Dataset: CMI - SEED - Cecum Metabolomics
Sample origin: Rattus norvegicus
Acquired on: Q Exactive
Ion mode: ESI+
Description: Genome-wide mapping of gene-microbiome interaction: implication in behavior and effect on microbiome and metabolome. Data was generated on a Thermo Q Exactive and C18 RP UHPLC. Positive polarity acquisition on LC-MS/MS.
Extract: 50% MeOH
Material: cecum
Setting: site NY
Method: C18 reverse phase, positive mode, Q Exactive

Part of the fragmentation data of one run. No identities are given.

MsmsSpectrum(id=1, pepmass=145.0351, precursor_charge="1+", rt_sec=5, masses=np.array([122.019,121.966,84.960,97.008]), heights=np.array([999,123,109,76]))

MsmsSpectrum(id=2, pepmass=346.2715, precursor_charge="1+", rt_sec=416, masses=np.array([346.273,80.948,166.907,78.971]), heights=np.array([999,60,34,33]))

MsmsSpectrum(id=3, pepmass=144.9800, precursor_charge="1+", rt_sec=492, masses=np.array([121.966,62.929,103.956,144.982]), heights=np.array([999,212,143,32]))

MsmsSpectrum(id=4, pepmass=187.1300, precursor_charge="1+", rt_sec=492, masses=np.array([88.021,122.964,154.955,74.993]), heights=np.array([999,748,156,119]))

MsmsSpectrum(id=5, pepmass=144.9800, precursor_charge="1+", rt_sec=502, masses=np.array([121.966,62.929,103.955,144.982]), heights=np.array([999,182,136,31]))

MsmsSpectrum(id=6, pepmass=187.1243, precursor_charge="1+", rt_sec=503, masses=np.array([187.123,88.022,122.965,83.086,142.835]), heights=np.array([999,271,148,38,29]))

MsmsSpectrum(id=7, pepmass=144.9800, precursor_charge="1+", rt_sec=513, masses=np.array([121.966,62.929,103.955,144.982]), heights=np.array([999,200,136,32]))

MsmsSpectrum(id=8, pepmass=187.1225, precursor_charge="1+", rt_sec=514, masses=np.array([187.122,122.964,88.022,83.086,123.965]), heights=np.array([999,185,182,38,23]))

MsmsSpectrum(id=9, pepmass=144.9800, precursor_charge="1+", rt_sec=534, masses=np.array([121.966,62.929,103.955,144.982]), heights=np.array([999,207,135,38]))

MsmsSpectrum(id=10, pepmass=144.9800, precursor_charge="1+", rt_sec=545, masses=np.array([121.966,62.929,103.955,144.982]), heights=np.array([999,196,138,35]))

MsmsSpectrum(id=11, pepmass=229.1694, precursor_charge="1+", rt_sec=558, masses=np.array([229.170,158.842]), heights=np.array([999,55]))

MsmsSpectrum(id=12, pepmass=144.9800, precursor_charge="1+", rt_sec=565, masses=np.array([121.966,62.929,103.955,144.982]), heights=np.array([999,174,115,34]))

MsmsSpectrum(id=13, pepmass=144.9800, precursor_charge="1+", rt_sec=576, masses=np.array([121.966,62.929,103.955,120.965,144.982]), heights=np.array([999,199,143,35,32]))

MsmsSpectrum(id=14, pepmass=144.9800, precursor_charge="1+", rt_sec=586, masses=np.array([121.966,62.929,103.955,120.965]), heights=np.array([999,237,110,51]))

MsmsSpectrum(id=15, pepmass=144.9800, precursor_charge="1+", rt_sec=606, masses=np.array([121.966,62.929,103.955,144.982]), heights=np.array([999,182,128,58]))

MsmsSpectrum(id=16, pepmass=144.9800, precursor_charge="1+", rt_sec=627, masses=np.array([121.966,62.929,103.955,144.982]), heights=np.array([999,205,119,31]))

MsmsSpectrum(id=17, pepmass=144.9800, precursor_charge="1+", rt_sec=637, masses=np.array([121.966,62.929,103.955,144.982]), heights=np.array([999,185,133,31]))

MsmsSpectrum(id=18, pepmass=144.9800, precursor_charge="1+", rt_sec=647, masses=np.array([121.966,62.929,103.955,144.982]), heights=np.array([999,209,139,38]))

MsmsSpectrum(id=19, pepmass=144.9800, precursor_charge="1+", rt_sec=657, masses=np.array([121.966,62.929,103.955,144.982]), heights=np.array([999,183,105,32]))

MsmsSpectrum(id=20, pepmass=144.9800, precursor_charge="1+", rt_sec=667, masses=np.array([121.966,62.929,103.956,144.982]), heights=np.array([999,195,139,37]))

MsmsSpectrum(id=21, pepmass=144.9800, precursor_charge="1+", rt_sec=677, masses=np.array([121.966,62.929,103.955,144.982]), heights=np.array([999,190,141,38]))

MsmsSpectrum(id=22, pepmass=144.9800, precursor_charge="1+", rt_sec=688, masses=np.array([121.966,62.929,103.955,144.982]), heights=np.array([999,191,118,34]))

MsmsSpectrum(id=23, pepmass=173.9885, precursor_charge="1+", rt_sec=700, masses=np.array([57.066,53.960]), heights=np.array([999,864]))

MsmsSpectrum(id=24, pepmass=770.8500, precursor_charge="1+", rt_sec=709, masses=np.array([226.951,90.977,158.964,362.928]), heights=np.array([999,675,608,148]))
